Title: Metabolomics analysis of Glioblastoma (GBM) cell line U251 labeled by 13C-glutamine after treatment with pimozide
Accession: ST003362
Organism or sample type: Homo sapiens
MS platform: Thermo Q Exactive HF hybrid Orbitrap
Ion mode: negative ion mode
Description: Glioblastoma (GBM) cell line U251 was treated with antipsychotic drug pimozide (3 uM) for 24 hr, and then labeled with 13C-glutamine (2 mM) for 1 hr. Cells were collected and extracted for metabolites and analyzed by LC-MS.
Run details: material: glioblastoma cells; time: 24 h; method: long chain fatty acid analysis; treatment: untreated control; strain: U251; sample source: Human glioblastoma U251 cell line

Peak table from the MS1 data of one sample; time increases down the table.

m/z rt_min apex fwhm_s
379.322 16.22 1.3e5 3
519.025 16.22 7.4e4 1
368.243 16.22 1.1e5 2
301.130 16.22 6.7e4 3
387.029 16.23 8.4e4 80
289.011 16.23 8.4e4 82
509.385 16.23 7.6e4 3
289.129 16.23 7.0e4 8
227.093 16.23 7.0e4 4
339.009 16.23 6.9e4 82
228.991 16.23 6.9e4 80
274.996 16.23 6.9e4 83
212.660 16.23 6.5e4 1
269.004 16.23 6.3e4 79
300.992 16.23 6.1e4 82
731.537 16.23 8.3e4 4
307.002 16.23 8.2e4 82
401.004 16.23 6.5e4 11
369.302 16.23 4.3e5 3
259.001 16.23 2.0e5 166
451.380 16.23 1.9e5 4
760.515 16.23 1.1e5 13
405.019 16.23 9.2e4 81
351.009 16.23 8.4e4 34
301.011 16.23 8.3e4 27
319.002 16.23 8.2e4 12
383.015 16.23 7.4e4 8
250.995 16.23 6.4e4 80
278.184 16.23 6.2e4 5
437.026 16.23 7.5e4 81
305.004 16.23 7.4e4 80
423.007 16.23 7.3e4 80
303.008 16.23 6.9e4 81
265.011 16.23 6.9e4 79
677.427 16.23 6.2e4 2
223.001 16.24 8.5e4 81
320.998 16.24 6.5e4 82
271.001 16.24 6.1e4 82
321.018 16.24 7.5e4 80
239.129 16.24 6.9e4 12
786.533 16.24 1.3e5 13
494.421 16.24 9.5e4 3
256.237 16.24 9.1e4 29
211.001 16.24 6.5e4 81
224.998 16.24 6.5e4 80
279.008 16.24 6.7e4 80
788.546 16.25 1.8e5 31
245.003 16.25 6.6e4 81
205.010 16.25 6.3e4 80
239.015 16.25 6.1e4 141
719.537 16.26 1.5e5 3
733.553 16.26 7.1e4 3
666.473 16.27 3.1e5 3
680.489 16.27 1.4e5 3
287.013 16.27 7.1e4 81
513.380 16.28 7.1e4 3
283.002 16.28 6.1e4 80
694.469 16.35 3.1e5 5
411.348 16.36 1.5e5 3
708.484 16.36 1.3e5 5
418.300 16.36 7.6e4 7
652.457 16.37 8.5e4 3
766.527 16.37 1.2e5 3
754.527 16.37 1.0e5 3
780.543 16.37 7.0e4 4
768.543 16.37 6.6e4 3
297.280 16.40 8.7e4 4
413.328 16.43 6.9e4 4
761.549 16.43 4.3e5 3
359.296 16.43 3.9e5 5
775.564 16.43 2.1e5 3
391.283 16.45 1.1e5 4
313.293 16.45 8.1e4 3
443.353 16.45 8.1e4 4
619.568 16.46 1.9e5 2
377.268 16.46 1.6e5 4
709.506 16.46 7.3e4 5
716.537 16.46 2.6e5 4
791.465 16.46 9.8e4 6
352.286 16.46 7.1e4 3
369.301 16.47 1.1e5 4
659.512 16.47 9.7e4 3
717.541 16.48 1.2e5 4
787.526 16.49 1.5e5 7
792.543 16.49 1.6e5 4
381.338 16.50 6.5e4 6
678.474 16.51 1.2e5 4
525.463 16.54 8.8e4 3
313.079 16.55 3.7e5 3
581.141 16.55 2.4e5 3
240.060 16.55 1.4e5 3
691.443 16.55 1.2e5 3
241.057 16.55 8.2e4 3
223.030 16.55 1.8e5 3
347.296 16.59 1.3e5 3
350.246 16.60 1.4e5 7
452.411 16.61 4.4e5 3
794.556 16.61 8.0e4 4
427.283 16.61 7.5e4 3
692.491 16.61 7.2e4 5
527.395 16.61 2.0e5 3
739.445 16.66 2.7e5 3
720.484 16.67 3.5e5 4
297.280 16.67 2.9e5 4
734.499 16.67 1.5e5 5
466.427 16.69 3.6e5 3
467.431 16.69 1.2e5 3
744.483 16.70 1.5e5 4
758.500 16.70 9.7e4 5
327.291 16.72 1.5e5 3
482.336 16.72 8.2e4 4
481.333 16.72 2.4e5 4
722.555 16.74 2.8e5 4
735.572 16.74 3.1e5 3
341.270 16.75 1.4e5 8
736.575 16.75 1.3e5 3
761.577 16.76 3.4e5 4
742.553 16.76 2.0e5 4
743.556 16.77 8.2e4 4
685.529 16.77 6.8e4 4
453.395 16.79 2.4e5 3
381.302 16.80 1.2e5 3
355.286 16.80 6.8e4 3
397.333 16.82 7.8e4 3
680.489 16.82 8.8e4 7
343.286 16.82 6.9e4 3
457.354 16.85 6.6e4 3
720.484 16.85 2.0e5 6
734.498 16.86 8.9e4 6
407.317 16.88 6.2e4 3
381.302 16.89 8.6e4 3
444.316 16.89 7.6e4 8
794.559 16.91 2.7e5 3
539.479 16.92 8.6e4 3
383.317 16.93 1.3e5 3
311.296 16.94 2.7e5 3
381.338 16.96 1.0e5 4
747.500 16.97 1.2e5 3
748.506 16.98 7.7e4 3
724.516 17.00 1.4e5 3
505.333 17.02 8.7e4 3
730.556 17.02 7.2e4 3
792.542 17.02 6.7e4 3
459.327 17.02 4.4e5 3
720.484 17.03 2.1e5 4
323.296 17.04 2.8e5 3
324.299 17.05 7.1e4 3
782.538 17.08 1.4e5 3
732.524 17.08 8.6e4 3
759.571 17.14 2.7e5 3
397.333 17.14 1.1e5 3
794.558 17.16 2.7e5 3
684.265 17.18 7.3e4 3
758.554 17.19 1.6e5 3
772.571 17.19 1.1e5 2
459.327 17.20 2.3e5 3
505.333 17.20 1.3e5 3
422.365 17.21 3.5e5 3
383.317 17.21 1.5e5 3
770.501 17.21 1.4e5 13
784.516 17.22 6.6e4 22
748.575 17.22 6.3e4 3
697.491 17.22 6.2e4 3
325.312 17.23 2.8e5 8
355.322 17.23 7.6e4 4
683.476 17.23 6.7e4 3
411.349 17.24 6.3e4 4
763.566 17.25 3.3e5 3
423.279 17.25 1.9e5 7
766.526 17.25 1.8e5 4
777.581 17.25 1.5e5 3
780.541 17.25 8.8e4 3
767.531 17.26 8.4e4 3
734.498 17.27 7.4e4 14
706.506 17.28 1.3e5 3
423.386 17.28 6.6e4 4
747.502 17.32 1.9e5 4
759.573 17.32 7.9e4 3
716.535 17.33 1.9e5 4
730.552 17.33 1.3e5 4
750.528 17.33 7.2e4 5
694.505 17.35 8.2e4 3
761.586 17.36 2.0e5 3
349.312 17.36 8.1e4 3
552.184 17.37 1.1e5 3
762.589 17.37 8.8e4 3
770.545 17.37 1.0e5 2
756.523 17.38 3.0e5 3
794.559 17.40 9.0e4 3
498.454 17.41 1.4e5 3
357.302 17.42 2.8e5 3
415.343 17.42 7.5e4 3
429.359 17.42 6.4e4 3
379.284 17.42 6.3e4 3
720.505 17.43 6.3e4 4
719.501 17.44 1.4e5 4
790.482 17.44 6.5e4 4
459.327 17.46 3.3e5 3
569.407 17.46 1.1e5 2
770.501 17.47 2.4e5 3
784.513 17.47 1.1e5 3
782.559 17.47 8.6e4 3
748.507 17.49 1.7e5 3
653.465 17.50 2.0e5 6
697.492 17.50 2.4e5 2
786.532 17.50 1.4e5 22
750.525 17.50 7.4e4 3
772.516 17.52 2.3e5 6
364.323 17.52 1.7e5 2
787.536 17.52 6.4e4 20
437.401 17.52 1.1e5 3
538.449 17.53 8.0e4 3
654.468 17.54 7.7e4 6
742.550 17.56 1.2e5 3
411.349 17.56 1.2e5 4
756.568 17.57 6.2e4 3
744.569 17.58 1.9e5 5
489.278 17.59 9.5e4 6
383.317 17.61 2.3e5 3
443.248 17.63 3.0e5 5
760.515 17.65 7.9e4 5
397.333 17.68 1.9e5 3
339.328 17.68 2.3e5 9
745.515 17.68 1.1e5 8
459.327 17.72 1.8e5 3
460.330 17.73 6.5e4 3
786.533 17.74 4.2e5 14
413.343 17.74 1.0e5 3
493.427 17.75 9.4e4 3
612.596 17.79 1.3e5 3
626.611 17.79 9.4e4 3
512.469 17.80 1.7e5 3
760.562 17.80 1.6e5 2
763.602 17.81 4.1e5 3
526.448 17.81 6.1e4 3
708.521 17.83 3.0e5 3
722.537 17.83 1.3e5 3
325.312 17.85 7.1e4 5
409.308 17.86 6.6e4 3
751.528 17.87 9.7e4 6
752.530 17.88 6.9e4 6
425.364 17.88 1.0e5 3
411.349 17.89 1.7e5 3
519.348 17.90 1.1e5 3
760.512 17.90 7.9e4 4
505.333 17.91 1.4e5 3
736.516 17.92 2.6e5 2
655.423 17.92 1.3e5 4
798.531 17.93 2.3e5 7
473.282 17.97 2.7e5 8
485.385 17.97 2.6e5 3
409.311 17.97 2.5e5 2
277.181 17.97 1.8e5 11
293.176 17.97 1.6e5 8
618.452 17.97 1.3e5 3
660.463 17.97 1.3e5 6
734.474 17.97 9.2e4 3
612.524 17.97 7.9e4 2
231.088 17.97 7.6e4 8
777.541 17.97 7.6e4 4
598.507 17.97 2.1e5 2
782.536 17.97 1.1e5 5
499.401 17.97 8.5e4 3
259.119 17.97 7.8e4 10
791.545 17.97 6.4e4 3
407.315 17.98 1.7e5 2
257.103 17.98 9.7e4 8
273.135 17.98 9.3e4 9
792.557 17.98 7.4e4 6
273.098 17.98 6.8e4 7
287.114 17.98 6.3e4 8
229.109 17.98 6.1e4 7
694.285 17.98 2.3e5 2
714.557 17.98 1.9e5 3
403.307 17.98 1.6e5 6
215.093 17.98 1.6e5 8
245.103 17.98 1.5e5 7
365.268 17.98 1.4e5 5
741.515 17.98 1.2e5 6
764.524 17.98 1.1e5 6
242.177 17.98 9.0e4 6
529.278 17.98 8.8e4 5
425.364 17.98 8.0e4 3
599.509 17.98 7.5e4 2
768.562 17.98 7.0e4 6
738.508 17.98 6.9e4 6
200.130 17.98 6.4e4 6
715.495 17.99 9.7e4 6
393.269 17.99 8.4e4 5
309.171 17.99 7.6e4 6
243.088 17.99 6.5e4 7
315.145 17.99 6.3e4 8
758.538 18.00 2.6e5 4
337.237 18.00 1.1e5 6
351.252 18.00 4.4e5 5
323.221 18.00 3.0e5 5
475.360 18.00 1.5e5 5
794.573 18.00 8.1e4 5
431.315 18.00 9.6e4 4
311.169 18.00 6.2e4 5
411.348 18.00 3.9e5 3
479.336 18.00 1.3e5 3
254.101 18.01 9.0e4 5
485.274 18.01 1.6e5 4
528.464 18.01 1.2e5 3
412.352 18.01 1.1e5 3
777.569 18.01 8.0e4 3
744.530 18.01 7.0e4 4
459.328 18.02 9.7e4 3
717.480 18.02 6.2e4 5
556.478 18.02 9.0e4 2
496.438 18.03 1.5e5 3
743.526 18.03 1.5e5 6
596.336 18.03 1.3e5 3
599.454 18.03 8.5e4 3
752.549 18.03 7.7e4 3
569.449 18.03 7.2e4 3
748.516 18.03 3.2e5 5
381.338 18.03 1.3e5 3
339.327 18.03 8.9e4 6
549.463 18.03 1.3e5 3
623.452 18.03 9.2e4 5
630.379 18.03 6.6e4 4
766.545 18.04 1.5e5 3
740.525 18.04 1.4e5 6
625.467 18.04 9.5e4 6
397.333 18.04 8.3e4 2
744.548 18.04 6.8e4 2
712.296 18.04 1.7e5 6
622.247 18.04 9.3e4 2
409.369 18.04 8.3e4 2
744.562 18.04 7.9e4 2
551.469 18.05 1.3e5 6
196.026 18.06 2.2e5 4
772.537 18.09 6.3e4 4
389.343 18.10 3.4e5 3
734.537 18.10 9.3e4 5
771.532 18.11 1.1e5 8
508.475 18.12 1.3e5 3
776.541 18.12 3.8e5 9
655.161 18.12 2.2e5 3
351.327 18.12 1.2e5 3
239.060 18.12 1.1e5 3
762.533 18.17 3.9e5 6
763.536 18.18 1.7e5 6
786.531 18.19 9.0e4 6
736.494 18.20 2.1e5 3
495.442 18.22 1.1e5 3
411.348 18.25 6.5e4 3
465.305 18.26 3.4e5 9
580.216 18.27 1.8e5 3
640.627 18.29 3.7e5 4
552.464 18.29 9.4e4 3
637.627 18.29 7.6e4 4
668.658 18.29 6.3e4 4
654.642 18.30 2.9e5 4
758.584 18.31 1.9e5 3
744.566 18.31 2.8e5 3
778.557 18.32 6.2e4 5
383.354 18.34 1.7e5 3
415.359 18.37 1.1e5 3
523.474 18.38 7.4e4 3
747.531 18.41 8.6e4 5
446.377 18.42 1.1e5 3
554.480 18.48 8.9e4 3
385.333 18.49 1.2e5 3
425.364 18.50 4.2e5 3
762.517 18.52 1.0e5 5
580.340 18.52 7.0e4 2
465.432 18.54 4.1e5 3
439.380 18.55 8.3e4 3
411.348 18.61 1.8e5 3
564.345 18.63 6.4e4 2
778.555 18.66 1.5e5 14
762.511 18.66 1.2e5 3
720.500 18.67 7.9e4 3
792.571 18.67 7.4e4 14
773.549 18.70 6.9e4 14
688.495 18.71 1.2e5 5
367.359 18.73 2.4e5 5
551.479 18.74 8.6e4 3
568.496 18.74 2.7e5 3
524.469 18.75 1.0e5 3
736.552 18.79 8.5e4 3
391.359 18.79 3.3e5 3
650.279 18.85 1.3e5 2
664.294 18.85 1.1e5 2
788.527 18.86 3.2e5 3
439.380 18.87 9.1e4 3
738.510 18.88 4.3e5 3
714.511 18.92 3.4e5 4
580.496 18.94 3.8e5 3
594.511 18.94 2.2e5 3
553.494 18.94 6.7e4 3
577.495 18.94 7.8e4 3
740.328 18.95 6.8e4 5
353.343 18.97 1.6e5 2
654.253 19.01 8.8e4 4
608.247 19.07 2.7e5 2
790.557 19.08 1.6e5 6
